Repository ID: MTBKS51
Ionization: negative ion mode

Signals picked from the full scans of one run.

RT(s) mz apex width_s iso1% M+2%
508 183.017 1.5e1 5 - -
508 203.836 4.1e0 4 - -
509 172.832 3.2e1 24 - -
509 153.881 5.1e0 4 - -
509 128.926 3.0e0 3 - -
509 378.794 3.0e0 6 - -
509 262.858 9.1e0 3 - -
509 190.879 4.1e0 6 - -
510 128.868 3.0e0 3 - -
510 140.876 3.0e0 5 - -
511 153.863 7.9e0 4 - -
511 355.016 3.0e0 4 - -
511 160.843 3.6e1 10 - -
511 146.941 1.2e1 6 - -
511 136.890 9.6e0 5 - -
511 177.848 6.1e0 4 - -
512 118.986 7.1e0 7 - -
512 186.871 4.1e0 6 - -
512 195.809 3.0e1 5 - -
512 168.840 2.4e1 6 - -
512 162.889 4.1e0 5 - -
512 127.912 3.0e0 5 - -
513 162.842 3.2e1 3 - -
513 124.890 4.1e0 4 - -
514 174.829 1.6e1 6 - -
514 1259.362 3.0e0 4 - -
515 162.837 3.6e1 15 - -
515 135.908 6.1e0 6 - -
515 123.900 5.6e0 8 - -
515 170.831 3.8e1 11 - -
516 135.898 7.8e0 9 - -
516 318.977 4.1e0 3 - -
517 112.985 4.7e0 6 - -
518 199.807 2.1e1 7 - -
518 217.858 7.1e0 4 - -
518 118.993 7.1e0 5 - -
518 195.814 3.5e1 6 - -
518 170.835 3.1e1 5 - -
518 120.898 4.1e0 7 - -
519 262.867 9.1e0 5 - -
519 122.895 6.9e0 8 - -
519 245.802 4.1e0 6 - -
519 172.833 2.3e1 9 - -
519 118.900 5.1e0 2 - -
519 178.862 4.8e0 5 - -
519 137.899 4.1e0 4 - -
520 151.879 1.1e1 2 - -
520 136.865 5.3e0 6 - -
521 146.934 1.5e1 5 - -
521 114.941 1.1e1 7 - -
521 141.870 1.0e1 3 - -
521 100.934 1.3e1 7 - -
521 180.864 7.5e0 4 - -
522 136.870 9.0e0 3 - -
522 101.943 8.1e0 9 - -
522 823.485 3.0e0 3 - -
523 219.844 6.4e0 4 - -
523 176.830 6.1e0 3 - -
523 112.981 5.3e0 4 - -
523 127.870 2.6e1 17 - -
523 173.871 1.2e1 8 - -
524 160.842 3.8e1 4 - -
524 195.810 3.6e1 7 - -
524 206.971 1.4e1 9 - -
524 129.865 6.1e0 3 - -
524 244.798 3.0e0 5 - -
524 197.810 4.1e1 5 - -
525 170.833 4.6e1 8 - -
525 183.010 1.4e1 5 - -
525 141.864 1.1e1 5 - -
525 405.273 4.3e0 5 - -
526 177.841 6.1e0 5 - -
527 168.834 2.4e1 5 - -
527 201.788 3.3e0 4 - -
527 164.836 1.2e1 6 - -
527 123.877 6.4e0 5 - -
528 127.873 2.2e1 4 - -
528 137.007 3.7e1 5 - -
529 134.989 1.2e1 4 - -
529 136.872 8.0e0 3 - -
529 199.804 2.8e1 6 - -
529 179.851 6.1e0 4 - -
530 174.829 2.0e1 12 - -
530 162.840 4.2e1 15 - -
530 141.869 1.0e1 3 - -
530 174.875 9.1e0 3 - -
530 241.792 5.1e0 2 - -
531 151.874 8.1e0 4 - -
532 197.805 3.8e1 6 - -
532 180.857 8.1e0 3 - -
532 117.926 1.7e1 7 - -
533 172.836 3.4e1 4 - -
533 199.808 2.1e1 5 - -
533 164.840 1.3e1 4 - -
533 179.839 5.1e0 4 - -
534 197.808 3.5e1 10 - -
534 195.811 3.7e1 10 - -
534 135.904 8.1e0 4 - -
534 157.865 5.7e0 7 - -
534 128.926 4.4e0 4 - -
535 136.866 6.5e0 4 - -
535 262.858 6.1e0 4 - -
535 162.983 9.8e0 6 - -
535 176.828 6.1e0 5 - -
535 102.915 4.1e0 6 - -
536 146.940 1.4e1 8 - -
536 172.830 3.5e1 4 - -
536 137.006 2.9e1 5 - -
537 160.842 3.5e1 14 - -
537 164.844 1.0e1 3 - -
537 118.925 8.1e0 5 - -
537 134.982 8.1e0 5 - -
537 182.860 7.1e0 4 - -
537 112.983 6.1e0 11 - -
538 168.838 3.1e1 16 - -
538 137.010 3.2e1 3 - -
538 678.011 8.1e0 6 - -
538 201.791 4.1e0 4 - -
539 100.928 1.6e1 4 - -
539 136.881 1.9e1 5 - -
539 118.994 1.1e1 8 - -
539 143.867 9.1e0 4 - -
539 629.991 5.1e0 3 - -
540 145.932 1.3e1 8 - -
540 141.873 1.1e1 6 - -
541 197.812 3.4e1 4 - -
541 206.976 9.1e0 8 - -
542 183.014 1.5e1 6 - -
542 174.868 1.0e1 5 - -
542 512.030 1.0e1 5 - -
542 171.838 6.1e0 4 - -
542 171.896 4.1e0 4 - -
543 157.868 1.2e1 4 - -
543 134.981 5.1e0 3 - -
543 129.862 5.1e0 6 - -
544 531.092 3.6e1 6 - -
544 647.030 1.1e1 7 - -
544 236.103 2.7e1 3 - -
544 134.986 1.1e1 4 - -
545 520.062 1.8e1 10 - -
545 528.073 1.1e1 5 - -
545 160.845 4.1e1 5 - -
545 207.836 1.1e1 6 - -
545 129.862 5.1e0 6 - -
546 293.175 1.3e1 6 - -
546 172.832 3.9e1 13 - -
546 145.927 1.2e1 8 - -
547 145.933 8.3e0 5 - -
547 126.877 6.3e0 4 - -
547 186.871 5.1e0 3 - -
548 162.838 4.0e1 7 - -
548 368.972 9.1e0 5 - -
548 201.789 5.3e0 5 - -
548 531.088 3.1e1 4 - -
548 199.802 1.8e1 9 - -
549 114.939 1.3e1 3 - -
549 100.931 1.9e1 15 - -
550 195.814 3.2e1 8 - -
550 127.871 2.3e1 11 - -
550 218.868 9.1e0 7 - -
551 180.858 9.1e0 3 - -
551 510.020 1.7e1 4 - -
552 531.098 2.0e1 4 - -
552 143.867 7.1e0 4 - -
552 141.871 1.4e1 8 - -
552 169.896 5.1e0 5 - -
553 197.807 4.1e1 11 - -
553 236.106 3.1e1 4 - -
554 405.266 6.1e0 6 - -
554 162.842 4.2e1 6 - -
554 160.843 3.5e1 13 - -
555 236.100 3.0e1 7 - -
556 161.859 2.0e1 6 - -
556 368.982 1.2e1 4 - -
556 117.933 1.8e1 3 - -
556 146.937 1.6e1 6 - -
556 182.860 1.0e1 5 - -
556 173.874 4.9e0 5 - -
557 199.806 3.1e1 7 - -
557 339.199 8.6e0 3 - -
557 157.867 6.1e0 5 - -
558 221.153 1.7e1 13 - -
558 162.982 1.3e1 9 - -
558 201.800 8.6e0 6 - -
558 522.074 5.1e0 4 - -
558 293.176 1.2e1 9 - -
558 118.928 8.1e0 4 - -
559 162.838 3.4e1 3 - -
559 174.832 1.7e1 9 - -
559 112.976 4.9e0 6 - -
560 127.869 2.5e1 6 - -
561 236.105 2.2e1 5 - -
561 122.891 7.1e0 4 - -
562 162.836 3.4e1 5 - -
562 134.889 2.0e1 4 - -
562 531.092 2.0e1 5 - -
562 100.933 1.9e1 10 - -
562 136.876 1.7e1 4 - -
562 262.870 6.1e0 4 - -
562 151.887 7.1e0 5 - -
